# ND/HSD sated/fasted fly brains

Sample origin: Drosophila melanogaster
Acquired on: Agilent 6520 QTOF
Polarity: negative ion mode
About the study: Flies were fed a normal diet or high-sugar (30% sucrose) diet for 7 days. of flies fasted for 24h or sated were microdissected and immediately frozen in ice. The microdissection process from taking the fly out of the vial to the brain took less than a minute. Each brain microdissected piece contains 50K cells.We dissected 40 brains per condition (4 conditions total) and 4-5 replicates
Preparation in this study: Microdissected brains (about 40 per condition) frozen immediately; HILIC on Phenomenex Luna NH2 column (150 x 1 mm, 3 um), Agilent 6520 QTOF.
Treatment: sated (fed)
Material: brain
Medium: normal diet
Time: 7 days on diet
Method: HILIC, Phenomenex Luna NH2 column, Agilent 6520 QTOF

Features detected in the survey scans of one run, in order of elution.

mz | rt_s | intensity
459.829 | 1705 | 7.1e2
174.060 | 1705 | 7.0e2
380.903 | 1708 | 1.2e3
314.907 | 1708 | 8.2e2
415.877 | 1709 | 1.3e3
311.904 | 1709 | 8.6e2
760.770 | 1709 | 8.0e2
270.882 | 1710 | 1.9e3
143.108 | 1710 | 9.6e2
434.971 | 1710 | 6.8e2
374.852 | 1710 | 6.8e2
259.919 | 1712 | 1.0e3
260.918 | 1712 | 9.6e2
613.784 | 1713 | 7.3e2
294.891 | 1714 | 1.4e3
265.147 | 1714 | 1.1e3
173.077 | 1716 | 8.3e2
233.045 | 1716 | 6.8e2
364.890 | 1717 | 1.1e3
596.799 | 1717 | 8.1e2
114.926 | 1718 | 9.2e2
330.978 | 1718 | 7.7e2
358.881 | 1718 | 7.7e2
212.916 | 1719 | 7.6e2
120.039 | 1720 | 8.6e2
413.875 | 1721 | 1.2e3
259.921 | 1721 | 1.1e3
186.974 | 1721 | 1.1e3
174.058 | 1721 | 8.1e2
400.864 | 1721 | 7.5e2
997.012 | 1721 | 7.0e2
415.874 | 1722 | 1.5e3
353.859 | 1722 | 7.9e2
291.091 | 1722 | 7.2e2
490.801 | 1724 | 1.3e3
520.846 | 1727 | 1.0e3
596.809 | 1727 | 8.0e2
176.929 | 1727 | 7.2e2
257.924 | 1728 | 1.4e3
294.888 | 1728 | 1.3e3
353.855 | 1728 | 7.0e2
595.785 | 1729 | 8.6e2
285.099 | 1730 | 1.2e3
285.050 | 1730 | 1.1e3
233.048 | 1730 | 7.8e2
439.872 | 1731 | 1.2e3
478.835 | 1731 | 7.1e2
94.981 | 1731 | 6.8e2
314.904 | 1733 | 9.5e2
260.917 | 1733 | 8.0e2
637.785 | 1733 | 7.4e2
413.874 | 1734 | 1.2e3
358.878 | 1734 | 8.4e2
520.851 | 1735 | 9.6e2
710.474 | 1735 | 9.4e2
501.845 | 1735 | 7.2e2
380.906 | 1736 | 1.2e3
272.880 | 1736 | 8.7e2
235.183 | 1736 | 7.9e2
138.938 | 1737 | 8.3e2
595.783 | 1738 | 7.2e2
374.855 | 1740 | 7.2e2
265.149 | 1741 | 1.5e3
330.912 | 1742 | 8.7e2
983.999 | 1742 | 8.3e2
339.898 | 1742 | 8.0e2
379.911 | 1742 | 7.2e2
553.819 | 1743 | 9.1e2
199.171 | 1743 | 8.5e2
356.847 | 1743 | 6.6e2
143.107 | 1745 | 1.2e3
253.020 | 1746 | 1.1e3
173.077 | 1746 | 7.7e2
293.177 | 1748 | 7.6e2
294.889 | 1749 | 1.3e3
353.858 | 1749 | 7.9e2
227.201 | 1749 | 7.6e2
416.873 | 1750 | 1.2e3
622.820 | 1750 | 6.7e2
270.884 | 1751 | 1.7e3
477.839 | 1751 | 1.3e3
259.924 | 1751 | 1.0e3
637.793 | 1751 | 7.7e2
655.793 | 1751 | 7.5e2
723.982 | 1752 | 8.8e2
287.913 | 1752 | 8.3e2
596.806 | 1752 | 8.0e2
270.881 | 1753 | 1.8e3
880.022 | 1753 | 1.6e3
478.837 | 1753 | 8.2e2
554.820 | 1753 | 7.1e2
417.074 | 1753 | 7.1e2
413.871 | 1754 | 1.1e3
358.880 | 1754 | 9.6e2
657.791 | 1754 | 7.1e2
560.805 | 1755 | 7.2e2
413.824 | 1756 | 1.2e3
595.779 | 1756 | 6.9e2
177.040 | 1757 | 7.8e2
287.913 | 1757 | 7.6e2
